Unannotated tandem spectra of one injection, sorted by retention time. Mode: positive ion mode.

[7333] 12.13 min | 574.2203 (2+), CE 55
> 84.081;0.013
> 87.045;0.012
> 117.959;0.027
> 154.990;0.033
> 165.070;0.053
> 166.079;0.010
> 170.986;0.024
> 172.005;0.019
> 173.001;0.052
> 177.070;0.014
> 178.078;0.572
> 179.086;1.000
> 180.089;0.145
> 183.022;0.015
> 199.016;0.037
> 201.032;0.126
> 205.071;0.020
> 219.043;0.016
> 239.016;0.035
> 242.059;0.016
> 268.991;0.011
> 269.026;0.011
> 304.878;0.012
> 349.100;0.022
> 367.111;0.077
> 368.114;0.013
> 387.085;0.013
> 399.084;0.011

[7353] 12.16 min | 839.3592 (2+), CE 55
> 152.062;0.011
> 165.034;0.019
> 176.062;0.012
> 177.070;0.015
> 178.078;0.789
> 179.086;1.000
> 180.089;0.140
> 183.044;0.077
> 185.060;0.086
> 201.055;0.028
> 203.070;0.420
> 204.075;0.030
> 205.803;0.011
> 206.060;0.015
> 211.040;0.017
> 221.081;0.117
> 226.086;0.076
> 229.050;0.188
> 230.053;0.014
> 241.054;0.056
> 244.097;0.011
> 247.060;0.098
> 252.066;0.041
> 253.055;0.019
> 255.033;0.025
> 259.064;0.017
> 270.076;0.010
> 271.064;0.019
> 273.043;0.067
> 291.054;0.015
> 351.138;0.076
> 352.142;0.013

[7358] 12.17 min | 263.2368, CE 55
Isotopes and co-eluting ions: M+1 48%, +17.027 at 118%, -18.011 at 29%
> 57.071;0.334
> 67.055;0.795
> 69.071;0.277
> 71.086;0.132
> 79.055;0.384
> 81.071;1.000
> 83.086;0.176
> 91.055;0.412
> 93.070;0.465
> 95.086;0.692
> 97.001;0.129
> 105.070;0.346
> 107.086;0.209
> 109.102;0.412
> 119.086;0.148
> 121.102;0.199
> 123.081;0.176
> 123.117;0.143
> 133.102;0.348
> 147.117;0.154
> 165.070;0.495
> 179.086;0.361
> 219.174;0.314

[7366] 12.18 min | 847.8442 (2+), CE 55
> 117.959;0.029
> 142.016;0.013
> 152.062;0.013
> 154.990;0.049
> 155.011;0.011
> 157.027;0.011
> 158.011;0.013
> 165.070;0.074
> 170.985;0.028
> 172.006;0.013
> 173.001;0.074
> 176.062;0.019
> 177.070;0.022
> 178.078;0.854
> 179.086;1.000
> 180.089;0.144
> 183.022;0.028
> 185.022;0.011
> 199.017;0.053
> 201.032;0.156
> 219.043;0.024
> 223.021;0.011
> 239.016;0.039
> 241.016;0.016
> 242.059;0.016
> 256.042;0.013
> 268.990;0.016
> 269.027;0.013
> 271.005;0.011
> 349.100;0.046
> 350.104;0.015
> 366.113;0.011
> 367.111;0.130
> 368.114;0.026
> 387.083;0.011
> 399.083;0.017

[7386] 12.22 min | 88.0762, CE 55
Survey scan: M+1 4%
> 69.027;0.006
> 70.066;0.020
> 88.076;1.000

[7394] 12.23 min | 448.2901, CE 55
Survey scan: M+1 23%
> 55.055;0.046
> 57.071;0.064
> 67.055;0.025
> 69.071;0.096
> 74.105;0.023
> 81.071;0.046
> 83.086;0.032
> 91.058;0.058
> 95.086;0.025
> 105.034;0.069
> 120.081;0.031
> 129.018;0.236
> 133.028;0.045
> 139.003;0.046
> 141.070;0.042
> 157.013;0.039
> 159.080;0.049
> 165.070;0.053
> 171.081;0.080
> 178.078;0.057
> 179.086;0.188
> 181.065;0.048
> 182.073;0.039
> 187.075;0.163
> 197.097;0.041
> 199.075;0.034
> 205.012;0.080
> 207.080;0.025
> 209.096;0.027
> 210.067;0.062
> 211.076;0.179
> 221.095;0.032
> 224.083;0.039
> 225.091;1.000
> 238.099;0.082
> 304.872;0.068

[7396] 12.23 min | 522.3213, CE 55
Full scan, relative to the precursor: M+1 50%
> 51.073;0.026
> 55.055;0.023
> 57.071;0.023
> 67.055;0.025
> 69.071;0.047
> 70.066;0.023
> 79.055;0.023
> 81.071;0.048
> 95.086;0.043
> 168.898;0.023
> 178.078;0.469
> 179.086;1.000
> 180.089;0.103
> 203.070;0.079
> 251.969;0.027
> 282.279;0.052
> 371.435;0.022
> 517.610;0.024

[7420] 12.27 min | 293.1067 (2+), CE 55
> 55.055;0.115
> 57.071;0.088
> 67.055;0.117
> 69.071;0.138
> 70.066;0.043
> 79.055;0.072
> 81.034;0.051
> 81.071;0.105
> 82.066;0.065
> 83.086;0.059
> 93.070;0.060
> 94.066;0.040
> 95.050;0.101
> 95.086;0.103
> 96.045;0.137
> 96.081;0.071
> 98.061;0.139
> 107.086;0.045
> 109.053;0.065
> 109.102;0.048
> 110.060;1.000
> 111.064;0.059
> 124.076;0.083
> 151.112;0.121
> 178.078;0.625
> 179.086;0.823
> 180.089;0.076
> 183.045;0.098
> 185.060;0.070
> 203.070;0.385
> 221.081;0.125
> 226.087;0.052
> 229.049;0.082
> 241.054;0.043
> 247.060;0.043
> 264.269;0.170

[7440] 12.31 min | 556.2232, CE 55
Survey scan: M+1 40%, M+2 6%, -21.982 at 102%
> 69.071;0.011
> 81.071;0.013
> 95.061;0.080
> 112.087;0.033
> 177.070;0.011
> 178.078;0.644
> 179.086;1.000
> 180.089;0.066

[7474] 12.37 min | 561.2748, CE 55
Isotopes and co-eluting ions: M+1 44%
> 52.914;0.011
> 55.055;0.018
> 56.058;0.013
> 57.071;0.015
> 60.045;0.042
> 60.977;0.012
> 60.979;0.012
> 67.055;0.015
> 69.071;0.036
> 70.066;0.015
> 71.086;0.012
> 75.958;0.010
> 79.055;0.013
> 81.071;0.033
> 83.086;0.014
> 86.097;0.094
> 95.086;0.031
> 96.089;0.015
> 97.093;0.014
> 112.076;0.016
> 155.047;0.012
> 165.070;0.041
> 177.071;0.018
> 178.078;1.000
> 179.086;0.623
> 180.089;0.060
> 193.102;0.275
> 194.105;0.018
> 211.953;0.012
> 227.977;0.011

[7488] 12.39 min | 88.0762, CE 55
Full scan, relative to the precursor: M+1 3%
> 53.003;0.005
> 70.066;0.016
> 88.076;1.000

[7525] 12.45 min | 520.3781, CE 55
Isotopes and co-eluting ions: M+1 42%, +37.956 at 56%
> 51.993;0.022
> 52.895;0.021
> 55.055;0.033
> 60.946;0.025
> 69.071;0.042
> 70.066;0.024
> 81.071;0.047
> 83.086;0.023
> 95.086;0.025
> 97.060;0.025
> 138.824;0.022
> 160.979;0.021
> 178.078;0.535
> 179.086;1.000
> 180.089;0.075
> 197.053;0.026
> 209.106;0.023
> 210.185;0.031
> 282.280;0.064
> 304.862;0.047
> 304.881;0.046
> 437.836;0.023
> 445.276;0.022

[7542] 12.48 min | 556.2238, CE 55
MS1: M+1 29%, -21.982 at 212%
> 55.055;0.014
> 57.071;0.015
> 60.045;0.013
> 67.055;0.021
> 69.071;0.020
> 70.066;0.015
> 71.086;0.013
> 81.071;0.017
> 95.061;0.091
> 95.086;0.018
> 112.087;0.030
> 177.070;0.011
> 178.078;0.615
> 179.086;1.000
> 180.089;0.074
> 304.881;0.015

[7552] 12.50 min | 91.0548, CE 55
> 52.019;0.071
> 57.936;0.029
> 65.039;0.202
> 88.005;0.048
> 89.003;0.015
> 91.055;1.000

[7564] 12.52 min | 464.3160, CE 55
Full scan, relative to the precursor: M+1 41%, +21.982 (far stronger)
> 56.051;0.011
> 57.071;0.028
> 69.071;0.016
> 71.070;0.011
> 81.071;0.020
> 95.086;0.012
> 102.057;0.014
> 133.065;0.012
> 178.078;0.395
> 179.086;1.000
> 180.089;0.066
> 181.065;0.012
> 291.877;0.011
> 406.740;0.012
> 431.970;0.012

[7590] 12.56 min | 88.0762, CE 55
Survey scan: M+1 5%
> 60.995;0.005
> 65.891;0.008
> 70.066;0.035
> 72.999;0.005
> 88.076;1.000

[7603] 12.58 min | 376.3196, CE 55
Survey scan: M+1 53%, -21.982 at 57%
> 57.071;0.187
> 60.948;0.137
> 120.932;0.157
> 121.065;1.000
> 131.914;0.155
> 140.826;0.163
> 178.078;0.192
> 179.086;0.195
> 181.066;0.171
> 218.095;0.164
> 304.869;0.326
> 329.347;0.151

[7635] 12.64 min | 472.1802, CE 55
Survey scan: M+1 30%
> 58.074;0.010
> 69.071;0.029
> 134.046;0.097
> 135.030;0.010
> 152.057;0.022
> 165.023;0.048
> 167.026;0.017
> 177.070;0.015
> 178.078;0.610
> 179.086;1.000
> 180.089;0.061
> 182.050;0.430
> 183.053;0.017
> 194.050;0.036

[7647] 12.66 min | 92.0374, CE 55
> 52.019;1.000
> 65.039;0.227
> 89.003;0.211

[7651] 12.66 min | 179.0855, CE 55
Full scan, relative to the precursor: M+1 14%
> 177.070;0.027
> 179.086;1.000

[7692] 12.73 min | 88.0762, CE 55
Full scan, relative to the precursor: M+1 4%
> 70.066;0.034
> 75.012;0.005
> 88.076;1.000

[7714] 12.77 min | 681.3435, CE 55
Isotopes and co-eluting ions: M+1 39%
> 57.071;0.026
> 91.055;0.018
> 119.086;0.016
> 121.076;0.016
> 122.084;0.021
> 139.087;0.053
> 163.123;0.423
> 164.127;0.019
> 177.070;0.020
> 178.078;0.575
> 179.086;1.000
> 180.089;0.079
> 213.049;0.014
> 251.047;0.016
> 327.079;0.118
> 328.081;0.021
> 383.142;0.036
> 439.204;0.032

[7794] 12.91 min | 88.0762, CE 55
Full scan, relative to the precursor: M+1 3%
> 65.910;0.006
> 70.066;0.041
> 78.882;0.006
> 81.012;0.006
> 88.076;1.000

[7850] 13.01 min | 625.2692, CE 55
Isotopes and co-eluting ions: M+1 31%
> 57.071;0.050
> 69.071;0.026
> 79.031;0.023
> 91.055;0.032
> 93.071;0.046
> 95.086;0.022
> 121.065;0.415
> 164.071;0.146
> 171.816;0.021
> 178.078;0.485
> 179.086;1.000
> 180.089;0.093
> 203.258;0.020
> 213.245;0.021
> 233.166;0.022
> 237.142;0.020
> 243.299;0.024
> 304.868;0.077
> 324.703;0.022
> 463.754;0.023

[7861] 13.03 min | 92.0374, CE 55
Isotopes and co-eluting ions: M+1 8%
> 52.019;1.000
> 55.012;0.088
> 59.931;0.159
> 61.043;0.093
> 65.039;0.396
> 89.003;0.132

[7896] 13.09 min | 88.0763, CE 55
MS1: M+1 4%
> 65.987;0.005
> 66.073;0.006
> 70.066;0.040
> 85.100;0.005
> 88.076;1.000

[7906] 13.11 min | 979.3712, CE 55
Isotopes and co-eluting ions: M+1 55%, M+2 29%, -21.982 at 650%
> 70.974;0.021
> 87.027;0.019
> 95.035;0.020
> 95.086;0.021
> 177.071;0.029
> 178.078;0.942
> 179.086;1.000
> 180.089;0.058
> 181.063;0.023
> 194.126;0.023
> 208.105;0.057
> 211.953;0.026
> 249.169;0.025
> 254.093;0.041
> 261.167;0.033
> 264.841;0.025
> 279.180;0.126
> 313.167;0.056
> 327.078;0.030
> 359.173;0.021
> 390.216;0.029
> 417.984;0.033
> 439.792;0.024
> 458.729;0.022
> 501.246;0.048
> 636.795;0.022
> 696.146;0.023

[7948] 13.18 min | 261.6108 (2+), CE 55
> 50.921;0.212
> 55.925;0.192
> 58.674;0.202
> 59.441;0.185
> 60.896;0.219
> 60.913;0.305
> 60.933;0.236
> 63.328;0.261
> 65.931;0.237
> 68.501;0.333
> 69.071;0.357
> 71.261;0.230
> 71.354;0.192
> 120.301;0.215
> 144.797;0.203
> 146.399;0.214
> 151.832;0.221
> 153.234;0.207
> 165.070;0.958
> 178.078;0.298
> 179.086;1.000
> 180.089;0.243
> 184.100;0.627
> 241.016;0.629
> 259.026;0.285
> 304.876;0.284
> 354.817;0.243
> 473.078;0.263

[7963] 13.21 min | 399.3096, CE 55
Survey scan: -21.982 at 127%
> 55.055;0.384
> 57.034;0.326
> 67.055;0.475
> 69.071;0.654
> 79.055;0.378
> 81.071;0.836
> 83.900;0.342
> 84.911;0.362
> 86.097;1.000
> 95.086;0.646
> 121.057;0.334
> 147.117;0.476
> 199.124;0.603
> 200.127;0.505
> 209.980;0.429

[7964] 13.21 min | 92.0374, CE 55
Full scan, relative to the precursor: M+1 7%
> 52.019;1.000
> 55.080;0.077
> 59.931;0.117
> 65.039;0.261
> 71.047;0.115
> 71.070;0.085
> 74.051;0.102
> 74.062;0.086
> 74.090;0.107
> 74.095;0.095
> 77.056;0.095
> 89.003;0.246

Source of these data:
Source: Bacteroides fragilis
Instrument: Thermo Q-Exactive HF
Preparation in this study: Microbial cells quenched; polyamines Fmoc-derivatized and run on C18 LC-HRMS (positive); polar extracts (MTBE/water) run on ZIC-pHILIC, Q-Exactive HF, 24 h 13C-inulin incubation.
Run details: time: 24 h; treatment: 13C-labelled inulin tracer; strain: ATCC 25285; method: Fmoc-derivatization-LC-HRMS; material: microbial cells
Study: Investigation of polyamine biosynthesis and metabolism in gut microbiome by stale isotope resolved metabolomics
